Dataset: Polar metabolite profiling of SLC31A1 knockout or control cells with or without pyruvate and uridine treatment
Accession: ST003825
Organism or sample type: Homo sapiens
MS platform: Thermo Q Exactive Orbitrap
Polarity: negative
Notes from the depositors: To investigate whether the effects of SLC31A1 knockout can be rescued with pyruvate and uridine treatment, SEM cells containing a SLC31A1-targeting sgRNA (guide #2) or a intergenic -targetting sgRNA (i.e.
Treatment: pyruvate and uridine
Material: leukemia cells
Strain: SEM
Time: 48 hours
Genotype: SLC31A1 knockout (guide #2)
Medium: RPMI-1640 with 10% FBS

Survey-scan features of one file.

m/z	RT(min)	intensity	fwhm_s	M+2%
73.029	8.88	7.3e5	21	-
72.993	8.88	4.8e5	16	-
350.049	8.88	4.0e5	7	-
307.067	8.88	3.3e5	4	-
693.124	8.90	1.6e5	10	-
211.002	8.90	1.4e6	16	-
339.960	8.90	6.6e5	15	-
231.063	8.90	4.9e5	4	-
393.013	8.90	4.0e5	10	-
234.992	8.90	3.7e5	6	-
424.081	8.90	3.3e5	4	-
375.003	8.92	6.6e5	19	-
351.103	8.92	1.5e5	18	-
678.140	8.92	1.2e5	13	-
440.106	8.92	9.6e4	15	-
243.015	8.92	9.4e4	9	-
550.061	8.92	7.7e4	19	-
272.089	8.93	8.5e5	18	-
253.002	8.93	5.7e5	18	-
311.062	8.93	3.7e5	4	-
395.083	8.93	3.7e5	4	-
357.027	8.93	2.8e5	4	-
390.037	8.93	2.6e5	4	-
544.069	8.93	2.6e5	12	-
351.022	8.95	1.3e5	15	-
88.012	8.95	4.7e5	7	-
549.058	8.95	3.0e5	22	-
155.000	8.98	1.0e6	6	-
175.271	8.98	6.5e5	7	-
138.002	8.98	6.2e5	18	-
350.049	8.98	3.5e5	4	-
351.093	8.98	3.2e5	9	-
320.063	8.98	3.0e5	4	-
263.041	8.98	2.6e5	4	-
535.074	8.98	2.4e5	19	-
83.014	9.00	1.3e6	30	-
838.141	9.00	1.2e6	10	-
570.999	9.00	1.0e6	4	-
335.043	9.00	7.1e5	4	-
229.987	9.00	6.2e5	4	-
441.089	9.00	4.1e5	19	-
540.053	9.00	3.0e5	13	-
319.048	9.00	2.7e5	4	-
350.976	9.00	2.7e5	4	-
276.987	9.00	2.5e5	4	-
663.106	9.02	1.2e5	13	-
80.965	9.02	1.5e6	223	-
88.004	9.02	7.3e5	346	-
332.076	9.02	7.2e5	24	-
166.044	9.02	5.0e5	12	-
301.057	9.02	4.2e5	13	-
354.065	9.02	3.1e5	4	-
366.069	9.02	2.9e5	13	-
333.069	9.02	2.5e5	15	-
349.078	9.02	1.8e5	7	-
98.967	9.05	6.3e5	59	-
662.104	9.05	4.4e5	15	-
309.083	9.05	2.1e5	4	-
378.074	9.07	8.6e4	12	-
175.042	9.07	1.1e6	9	-
410.103	9.07	7.6e5	37	-
379.089	9.07	5.6e5	23	-
423.078	9.07	5.4e5	22	-
169.014	9.07	4.7e5	30	-
379.069	9.07	3.6e5	8	-
113.036	9.07	3.4e5	15	-
574.035	9.07	3.2e5	15	-
231.051	9.07	2.9e5	4	-
141.019	9.07	2.8e5	6	-
371.084	9.07	2.8e5	7	-
506.084	9.07	2.5e5	4	-
454.093	9.07	1.9e5	6	-
366.971	9.07	1.8e5	6	-
261.073	9.09	4.5e5	8	-
114.020	9.10	3.9e5	12	-
139.004	9.10	3.3e5	25	-
246.023	9.10	2.0e5	4	-
291.071	9.10	1.8e5	13	-
319.068	9.10	1.3e5	6	-
396.999	9.12	1.4e6	10	-
175.010	9.12	1.3e6	7	-
309.019	9.12	1.3e6	12	-
182.010	9.12	1.2e6	16	-
155.000	9.12	1.0e6	7	-
229.977	9.12	9.8e5	6	-
161.046	9.12	6.7e5	12	-
213.982	9.12	5.3e5	56	-
201.021	9.12	5.1e5	22	-
193.035	9.12	4.6e5	10	-
369.057	9.12	3.8e5	24	-
337.077	9.12	2.8e5	13	-
353.009	9.12	1.8e5	12	-
274.057	9.12	1.8e5	6	-
256.236	9.12	1.6e5	4	-
496.094	9.12	1.2e5	4	-
620.103	9.12	1.2e5	4	-
315.037	9.12	1.0e5	3	-
573.032	9.14	1.4e6	12	-
291.036	9.14	4.0e5	14	-
522.014	9.14	1.5e5	10	-
